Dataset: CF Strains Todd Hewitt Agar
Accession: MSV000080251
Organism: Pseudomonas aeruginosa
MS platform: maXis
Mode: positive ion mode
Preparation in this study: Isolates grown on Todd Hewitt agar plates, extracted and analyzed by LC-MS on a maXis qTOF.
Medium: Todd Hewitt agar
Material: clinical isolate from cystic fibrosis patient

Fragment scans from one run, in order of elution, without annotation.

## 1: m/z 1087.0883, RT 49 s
120.077 5
166.087 17
167.092 5
293.086 6
294.145 5
328.143 10
332.203 5
383.151 5
418.252 5
501.265 5
505.100 5
562.223 3
627.298 5
922.012 100
923.012 25
924.027 6

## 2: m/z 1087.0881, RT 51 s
120.081 8
129.107 6
166.086 24
167.080 4
305.115 6
344.245 5
412.144 6
434.216 5
514.192 5
660.277 6
922.011 100
922.200 5
923.009 22
924.008 7

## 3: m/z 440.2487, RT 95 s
49.000 14
98.069 13
110.069 17
112.106 14
129.109 14
130.049 31
131.001 24
132.101 15
136.093 14
147.076 73
169.130 29
188.007 16
192.150 13
213.084 27
214.013 18
227.105 24
229.147 13
237.102 13
241.073 13
244.128 100
245.132 23
304.039 13

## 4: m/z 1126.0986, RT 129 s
119.999 8
146.060 15
188.071 94
188.132 11
190.073 7
203.055 7
203.104 8
203.138 10
205.013 11
205.099 100
206.100 15
206.127 9
206.905 8
526.267 9
534.255 7
604.966 9
613.646 10
618.220 9
720.115 8
922.021 23
943.985 10
1105.022 8

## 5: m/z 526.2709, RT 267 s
114.093 14
120.084 9
155.079 16
217.132 24
218.146 9
229.155 100
230.159 9
234.136 9
236.140 13
245.127 34
263.146 9
264.136 10
277.155 25
286.174 21
305.150 23
306.155 10
352.172 9
383.225 24
384.229 11
399.203 18
402.202 11
486.221 11

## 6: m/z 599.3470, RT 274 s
166.084 8
200.138 8
211.144 13
229.154 10
230.114 16
231.118 14
279.136 8
295.186 9
331.159 11
332.165 9
342.179 11
360.186 18
376.217 18
383.222 11
411.742 10
455.272 11
473.272 100
474.274 25
499.244 9
509.289 10
510.234 9
572.350 10

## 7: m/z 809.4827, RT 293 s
170.058 7
223.194 8
245.149 7
308.192 7
322.167 8
342.181 14
344.179 9
360.202 11
376.218 7
411.224 7
437.375 7
473.172 8
473.272 100
474.275 44
475.277 10
486.273 8
524.817 8
538.315 10
565.019 7
572.341 14
573.347 9
620.337 8

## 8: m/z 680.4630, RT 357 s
130.997 17
149.013 16
191.132 16
212.135 19
214.152 17
255.137 21
259.128 17
291.855 17
323.013 26
370.774 16
393.099 18
408.299 16
411.241 17
430.229 19
434.840 19
476.837 16
476.885 17
477.250 17
511.079 18
592.784 19
650.979 16
680.458 100

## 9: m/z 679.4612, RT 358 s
117.092 8
131.001 13
149.008 8
169.025 7
179.932 10
180.159 7
182.939 13
233.124 10
352.147 10
364.891 7
368.237 7
389.878 7
418.867 8
420.056 9
453.850 10
471.881 8
473.869 8
480.849 8
502.950 8
619.299 8
622.906 7
679.461 100

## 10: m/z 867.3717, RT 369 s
437.194 6
453.167 100
453.265 4
454.170 28
455.167 14
456.170 4

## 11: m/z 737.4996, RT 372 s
86.095 15
92.055 12
115.032 13
133.967 13
151.000 12
221.091 13
234.175 12
251.997 15
334.729 19
344.164 12
394.187 12
408.303 12
437.194 41
438.282 15
476.912 12
516.146 12
565.186 14
592.538 13
603.344 13
635.596 13
666.048 16
737.501 100

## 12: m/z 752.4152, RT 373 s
130.055 14
193.039 14
216.992 14
270.119 13
339.183 11
344.939 12
346.221 17
373.189 13
407.929 12
425.984 16
437.109 11
437.191 100
438.200 11
449.157 14
474.164 17
570.900 11
614.085 12
626.965 14
634.824 19
635.330 11
672.342 11
730.029 11

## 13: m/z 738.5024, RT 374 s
176.033 40
176.160 44
210.044 44
232.912 37
247.083 41
248.080 44
275.092 37
352.867 54
379.192 50
418.732 36
423.068 42
427.508 39
437.196 42
474.025 44
484.167 41
497.237 39
519.141 38
527.380 50
564.270 39
614.923 43
719.065 49
738.507 100

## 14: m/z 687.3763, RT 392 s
166.061 4
166.084 3
192.051 3
291.180 3
317.143 11
323.149 3
335.153 19
336.157 4
353.163 24
354.165 6
366.704 3
409.188 100
409.248 4
410.191 23
411.193 4
412.204 4
413.263 5
429.190 3
455.263 3
549.485 5
595.324 6
685.435 3

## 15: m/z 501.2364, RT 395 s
146.876 8
189.058 9
195.099 9
223.123 9
237.938 10
272.825 11
295.063 10
302.196 10
317.142 23
317.188 10
318.140 8
322.339 10
335.151 100
337.226 9
340.138 8
353.161 44
354.171 15
359.296 8
401.244 10
409.186 95
410.195 24
412.197 8

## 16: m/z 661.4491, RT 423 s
242.282 15
307.115 13
313.225 16
327.010 15
332.946 18
371.161 13
376.237 14
391.103 13
424.034 14
439.210 13
443.013 14
486.248 16
489.211 16
495.271 24
496.559 14
532.346 13
551.337 24
552.341 14
573.812 14
607.412 14
608.377 22
661.446 100

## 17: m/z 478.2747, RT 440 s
149.011 13
168.808 12
188.137 11
192.939 10
202.106 10
205.041 10
214.956 11
222.118 9
234.979 12
256.097 9
279.159 10
301.138 11
320.147 9
329.206 9
366.130 9
366.156 13
370.020 10
383.202 10
423.219 12
431.169 9
443.190 10
478.275 100

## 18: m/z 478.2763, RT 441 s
109.067 10
120.084 14
124.088 16
162.086 11
177.093 12
182.944 10
203.142 10
211.054 12
219.209 14
222.109 12
223.105 14
234.139 11
277.068 15
279.156 16
281.176 10
301.149 10
329.214 14
350.824 10
422.213 19
425.214 11
475.355 12
478.275 100

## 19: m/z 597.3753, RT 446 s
115.088 6
131.084 4
173.136 4
214.907 3
221.067 4
251.909 4
261.152 3
273.837 3
292.770 3
299.316 4
301.140 18
303.167 3
312.202 3
319.224 100
320.228 25
321.229 8
415.011 3
479.224 3
491.244 3
513.242 4
595.327 4
595.383 11

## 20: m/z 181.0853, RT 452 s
78.041 10
79.049 14
80.972 13
92.054 8
107.050 100
108.054 5

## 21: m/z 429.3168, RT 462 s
98.020 5
122.094 5
153.088 7
179.106 5
205.010 6
214.170 7
218.115 6
225.108 5
236.129 5
267.905 5
272.310 5
289.980 5
298.220 6
301.104 6
318.864 5
325.324 6
328.089 5
331.261 6
337.200 5
357.222 6
411.196 5
429.316 100

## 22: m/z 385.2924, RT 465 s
81.072 3
100.069 4
102.924 4
105.072 4
123.120 4
174.948 3
197.160 3
221.759 3
250.970 3
278.887 3
281.209 4
287.225 4
289.764 3
313.197 3
324.324 51
324.371 4
325.327 10
341.191 3
349.169 4
365.857 4
383.444 5
385.292 100

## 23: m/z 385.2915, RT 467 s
69.905 5
85.099 5
106.069 7
109.098 4
119.069 6
128.072 5
168.989 4
195.086 7
214.065 7
223.923 7
231.134 5
249.140 6
311.296 4
313.217 4
324.326 37
325.240 7
325.324 20
326.328 5
327.082 4
358.050 4
369.378 5
385.292 100

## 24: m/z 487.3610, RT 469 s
92.105 17
140.068 16
149.096 12
172.060 10
177.087 10
215.093 10
222.079 11
226.118 13
233.145 10
245.087 10
269.911 12
294.238 11
310.157 14
322.243 13
334.195 10
343.207 17
394.038 16
397.221 10
427.348 11
440.712 10
485.459 11
487.359 100

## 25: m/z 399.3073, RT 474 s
124.940 10
132.103 6
151.039 6
175.032 6
179.162 8
184.945 5
225.069 8
248.895 5
269.036 6
275.072 5
282.995 5
284.261 5
285.109 9
296.294 6
301.069 8
311.292 4
329.163 5
341.121 6
359.187 7
396.464 7
397.248 5
399.305 100

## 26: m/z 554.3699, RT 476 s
74.889 11
117.092 11
118.094 11
132.108 11
157.103 20
162.806 12
196.139 13
215.146 15
224.152 11
332.964 11
335.268 15
365.947 12
376.242 20
389.249 27
405.440 13
407.272 15
447.293 11
469.306 11
529.350 11
535.395 11
551.499 13
554.368 100

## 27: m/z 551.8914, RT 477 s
108.087 38
117.094 36
157.101 43
175.135 64
194.146 41
195.144 48
201.109 40
225.111 37
233.175 45
234.155 41
244.167 57
264.157 81
322.239 38
323.153 45
395.219 43
406.298 45
409.264 43
462.843 38
489.292 38
493.299 43
548.329 52
549.328 100

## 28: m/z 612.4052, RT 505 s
132.918 12
175.127 10
233.180 11
234.185 11
235.232 10
244.844 11
269.098 12
309.101 11
320.308 10
334.206 22
356.191 12
389.249 10
389.301 12
419.253 12
447.287 10
447.318 10
459.274 14
552.372 30
552.419 12
553.391 13
610.368 12
612.399 100

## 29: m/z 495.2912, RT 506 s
93.075 14
139.076 57
158.978 15
167.069 84
183.066 64
185.080 69
187.089 14
208.061 14
225.076 16
241.142 18
264.125 14
312.149 14
321.116 14
323.140 20
363.168 21
381.153 22
397.692 15
435.276 54
436.258 15
441.222 18
493.284 14
495.293 100

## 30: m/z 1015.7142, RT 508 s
293.979 9
311.289 11
324.878 9
351.121 9
353.169 11
353.195 9
353.237 9
353.269 16
354.213 8
354.340 14
354.437 11
424.951 9
535.317 10
633.198 8
685.434 100
685.552 10
686.442 40
686.546 10
687.447 17
741.537 10
795.547 9
955.210 9
